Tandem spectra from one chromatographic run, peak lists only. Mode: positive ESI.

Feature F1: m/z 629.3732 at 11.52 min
{"mz": [157.121, 163.004, 204.036, 234.954, 297.276, 316.967, 317.210, 319.218, 412.977, 439.277, 490.056, 497.278, 497.331, 499.350, 553.314, 569.260, 610.754, 629.375],
 "intensity": [8, 5, 7, 5, 6, 5, 12, 6, 6, 6, 6, 5, 5, 6, 7, 5, 6, 100]}

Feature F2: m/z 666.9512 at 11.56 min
{"mz": [87.044, 123.941, 203.128, 213.185, 226.954, 269.862, 285.274, 317.884, 391.943, 441.292, 477.317, 589.349, 598.292, 598.992, 607.383, 622.026, 629.377, 630.376],
 "intensity": [23, 18, 16, 18, 20, 20, 18, 17, 16, 17, 17, 17, 17, 16, 17, 19, 100, 17]}

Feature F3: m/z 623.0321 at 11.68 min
{"mz": [87.992, 97.104, 101.992, 168.001, 264.265, 265.265, 309.970, 395.962, 415.978, 418.258, 455.996, 540.008, 555.491, 558.017, 573.851, 620.374, 621.105, 623.035],
 "intensity": [16, 16, 16, 19, 27, 15, 16, 16, 17, 16, 30, 59, 17, 28, 20, 21, 20, 100]}

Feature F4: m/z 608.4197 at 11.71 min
{"mz": [145.087, 185.149, 203.134, 241.088, 265.275, 266.296, 282.281, 327.321, 445.272, 470.395, 533.034, 572.329, 604.415, 605.342, 605.398, 605.627, 606.582, 608.419],
 "intensity": [10, 14, 9, 8, 7, 9, 8, 9, 7, 9, 9, 8, 8, 10, 10, 9, 7, 100]}

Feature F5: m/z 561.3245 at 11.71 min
{"mz": [168.086, 249.180, 259.972, 264.269, 274.269, 282.279, 308.293, 310.308, 356.319, 395.074, 447.473, 473.266, 515.318, 516.319, 559.381, 559.518, 559.585, 561.329],
 "intensity": [16, 12, 20, 11, 11, 11, 12, 20, 11, 13, 13, 10, 30, 18, 29, 40, 13, 100]}

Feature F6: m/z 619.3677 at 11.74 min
{"mz": [103.053, 109.106, 122.991, 158.976, 252.273, 259.168, 269.196, 282.280, 311.955, 351.896, 351.965, 393.973, 477.988, 540.008, 558.012, 574.365, 617.383, 619.364],
 "intensity": [18, 19, 17, 16, 20, 18, 17, 19, 17, 16, 18, 21, 30, 86, 35, 18, 18, 100]}

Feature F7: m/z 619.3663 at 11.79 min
{"mz": [90.979, 117.092, 207.139, 207.953, 235.131, 271.127, 291.950, 308.945, 393.972, 414.987, 415.979, 455.992, 469.304, 477.987, 540.004, 558.021, 617.392, 619.367],
 "intensity": [17, 19, 22, 16, 17, 18, 16, 16, 19, 17, 19, 19, 16, 17, 87, 24, 17, 100]}

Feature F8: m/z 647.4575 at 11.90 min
{"mz": [87.051, 264.268, 293.168, 295.282, 329.161, 454.892, 535.331, 536.341, 565.700, 576.500, 577.509, 578.514, 581.506, 591.399, 592.396, 608.421, 609.416, 645.504],
 "intensity": [16, 15, 14, 14, 14, 13, 22, 15, 14, 21, 14, 14, 14, 17, 17, 100, 29, 14]}

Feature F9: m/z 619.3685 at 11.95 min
{"mz": [87.045, 221.174, 227.986, 254.929, 291.943, 349.232, 349.969, 393.973, 415.973, 451.006, 455.983, 477.985, 540.010, 558.021, 573.357, 617.293, 617.484, 619.366],
 "intensity": [41, 24, 23, 23, 26, 23, 24, 24, 44, 22, 26, 76, 90, 27, 25, 24, 24, 100]}

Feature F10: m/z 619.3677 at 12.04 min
{"mz": [65.972, 82.962, 185.889, 223.880, 281.115, 292.289, 297.156, 331.955, 391.981, 413.975, 455.987, 475.987, 477.984, 540.002, 540.996, 558.022, 617.597, 619.364],
 "intensity": [19, 23, 21, 19, 35, 24, 21, 21, 19, 36, 33, 33, 37, 93, 23, 46, 20, 100]}

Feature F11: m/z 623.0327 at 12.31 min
{"mz": [167.936, 182.121, 229.929, 264.266, 370.662, 413.974, 415.977, 455.982, 477.992, 478.990, 520.001, 540.008, 541.013, 558.015, 573.357, 620.371, 621.390, 623.030],
 "intensity": [30, 21, 22, 23, 21, 24, 24, 24, 41, 32, 27, 69, 20, 38, 21, 34, 23, 100]}

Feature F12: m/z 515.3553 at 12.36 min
{"mz": [88.078, 89.062, 177.053, 177.158, 185.227, 205.019, 213.113, 251.012, 256.257, 257.264, 283.260, 311.189, 366.418, 373.207, 471.334, 513.418, 513.512, 515.352],
 "intensity": [14, 14, 14, 12, 16, 11, 14, 19, 21, 12, 15, 13, 10, 10, 12, 11, 16, 100]}

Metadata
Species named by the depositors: Homo sapiens
Mass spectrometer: maXis
Preparation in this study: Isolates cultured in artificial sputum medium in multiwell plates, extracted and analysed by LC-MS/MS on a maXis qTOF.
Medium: artificial sputum medium
Material: culture
Dataset: CF Strains ASM Media
Tags: Cystic Fibrosis, isolates, pathogen
MassIVE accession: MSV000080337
